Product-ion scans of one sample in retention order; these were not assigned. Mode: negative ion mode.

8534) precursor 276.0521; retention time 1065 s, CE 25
80.959; 7 | 165.820; 8 | 181.898; 9 | 208.065; 100 | 226.800; 22 | 233.189; 9 | 276.049; 8

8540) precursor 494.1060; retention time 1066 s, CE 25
86.905; 5 | 87.968; 5 | 212.781; 5 | 220.852; 8 | 222.850; 17 | 228.884; 9 | 301.218; 7 | 456.132; 35 | 458.129; 100 | 494.106; 49

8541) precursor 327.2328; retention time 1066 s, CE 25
75.008; 71 | 168.048; 34 | 283.244; 100 | 301.209; 71 | 301.241; 38

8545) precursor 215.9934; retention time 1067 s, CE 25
125.872; 1 | 144.008; 2 | 157.862; 1 | 215.993; 100

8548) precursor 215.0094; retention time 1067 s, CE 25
182.859; 1 | 215.009; 100

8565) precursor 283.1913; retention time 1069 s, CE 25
93.099; 30 | 221.191; 33 | 239.203; 62 | 265.181; 100

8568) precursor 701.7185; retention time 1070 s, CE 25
123.063; 6 | 171.935; 6 | 231.258; 7 | 300.884; 7 | 301.210; 7 | 627.793; 7 | 701.719; 100

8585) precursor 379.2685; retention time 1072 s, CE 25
82.043; 58 | 109.080; 66 | 174.956; 100 | 182.065; 64 | 311.163; 71

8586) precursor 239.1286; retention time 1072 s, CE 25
102.956; 94 | 151.112; 16 | 154.063; 18 | 195.103; 32 | 195.138; 100 | 197.224; 18 | 223.028; 17 | 228.787; 26 | 239.129; 66

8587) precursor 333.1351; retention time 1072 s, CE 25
112.984; 9 | 148.816; 9 | 227.034; 21 | 265.148; 100 | 301.227; 18

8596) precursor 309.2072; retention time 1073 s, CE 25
75.007; 29 | 149.096; 100 | 174.956; 86 | 222.849; 28 | 278.916; 26 | 293.213; 79 | 301.236; 33

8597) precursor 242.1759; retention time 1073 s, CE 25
110.947; 5 | 151.966; 4 | 160.841; 6 | 162.838; 10 | 219.796; 4 | 221.842; 4 | 225.149; 14 | 242.176; 100

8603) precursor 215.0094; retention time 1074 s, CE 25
182.860; 1 | 215.009; 100

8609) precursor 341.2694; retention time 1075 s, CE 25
75.008; 100 | 110.945; 23 | 227.762; 36 | 239.041; 41 | 241.776; 15 | 260.719; 16 | 281.088; 32 | 283.265; 44 | 297.243; 70 | 301.205; 22 | 301.241; 21 | 341.270; 29

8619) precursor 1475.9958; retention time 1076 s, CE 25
77.878; 18 | 78.958; 21 | 152.995; 29 | 269.990; 19 | 279.231; 100 | 291.250; 17 | 301.217; 39 | 415.227; 56 | 487.757; 19 | 686.167; 20 | 695.470; 23 | 743.090; 19 | 1473.469; 19 | 1475.989; 36

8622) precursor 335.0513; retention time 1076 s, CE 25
110.943; 21 | 192.847; 18 | 244.826; 21 | 251.977; 15 | 265.049; 92 | 301.204; 30 | 335.051; 100

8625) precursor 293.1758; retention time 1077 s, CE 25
193.159; 19 | 208.065; 9 | 220.146; 17 | 221.129; 3 | 221.154; 73 | 236.065; 2 | 236.105; 100 | 236.133; 2 | 249.186; 12 | 293.177; 70

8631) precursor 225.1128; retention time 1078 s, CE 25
99.924; 15 | 148.900; 14 | 163.887; 14 | 164.895; 34 | 178.833; 25 | 181.122; 29 | 181.160; 12 | 192.889; 16 | 207.102; 16 | 225.112; 100

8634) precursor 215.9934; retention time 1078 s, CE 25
125.872; 1 | 144.008; 2 | 157.863; 1 | 215.993; 100

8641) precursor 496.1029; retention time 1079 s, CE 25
100.934; 19 | 172.836; 20 | 184.162; 21 | 227.024; 18 | 227.865; 40 | 301.227; 31 | 458.130; 100 | 460.127; 77 | 470.427; 19 | 496.103; 76

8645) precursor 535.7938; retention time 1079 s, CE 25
135.081; 42 | 202.968; 49 | 231.258; 59 | 246.797; 42 | 301.216; 64 | 306.000; 47 | 329.788; 100 | 405.805; 72 | 507.712; 53

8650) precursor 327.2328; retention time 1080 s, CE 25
75.008; 19 | 75.031; 14 | 82.875; 14 | 93.927; 13 | 110.936; 13 | 214.751; 13 | 229.194; 15 | 267.215; 15 | 281.253; 17 | 283.244; 53 | 301.230; 37 | 327.228; 100

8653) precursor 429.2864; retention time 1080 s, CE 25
83.049; 57 | 99.007; 93 | 227.155; 78 | 227.179; 100 | 240.730; 45 | 301.218; 80 | 426.821; 46

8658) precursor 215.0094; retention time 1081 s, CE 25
182.858; 1 | 215.009; 100

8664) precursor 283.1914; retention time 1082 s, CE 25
135.151; 8 | 168.053; 8 | 211.207; 9 | 231.209; 9 | 239.201; 9 | 240.872; 9 | 265.180; 11 | 283.196; 100

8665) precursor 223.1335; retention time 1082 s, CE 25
90.063; 10 | 146.898; 35 | 151.112; 13 | 161.097; 13 | 161.884; 49 | 162.893; 96 | 176.836; 37 | 179.071; 21 | 179.107; 28 | 181.123; 28 | 190.888; 49 | 223.134; 100

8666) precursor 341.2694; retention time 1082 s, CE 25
75.008; 100 | 222.840; 25 | 239.041; 44 | 281.088; 45 | 283.264; 30 | 297.241; 48 | 299.095; 18 | 301.237; 35 | 322.855; 18 | 341.270; 23

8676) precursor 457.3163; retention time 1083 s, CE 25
75.382; 42 | 83.049; 92 | 85.417; 41 | 87.652; 44 | 96.153; 42 | 97.933; 42 | 126.219; 49 | 164.364; 42 | 167.775; 46 | 198.745; 41 | 229.347; 100 | 457.312; 52

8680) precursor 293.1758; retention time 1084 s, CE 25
193.160; 24 | 208.065; 14 | 220.146; 18 | 221.154; 77 | 221.191; 2 | 236.105; 100 | 236.133; 3 | 249.184; 11 | 293.178; 74

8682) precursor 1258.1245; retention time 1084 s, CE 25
122.136; 1 | 229.760; 1 | 393.443; 1 | 553.833; 1 | 681.859; 1 | 1258.124; 100

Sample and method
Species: Mus musculus
Acquired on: Thermo Q Exactive Plus Orbitrap
Preparation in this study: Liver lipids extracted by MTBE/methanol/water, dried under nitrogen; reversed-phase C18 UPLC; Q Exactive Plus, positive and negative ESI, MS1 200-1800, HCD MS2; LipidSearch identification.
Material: liver
Genotype: wild type
Treatment: 24 h fasting then N-acetylcysteine
Method: negative mode, reversed phase C18
Time: 3 h NAC
Data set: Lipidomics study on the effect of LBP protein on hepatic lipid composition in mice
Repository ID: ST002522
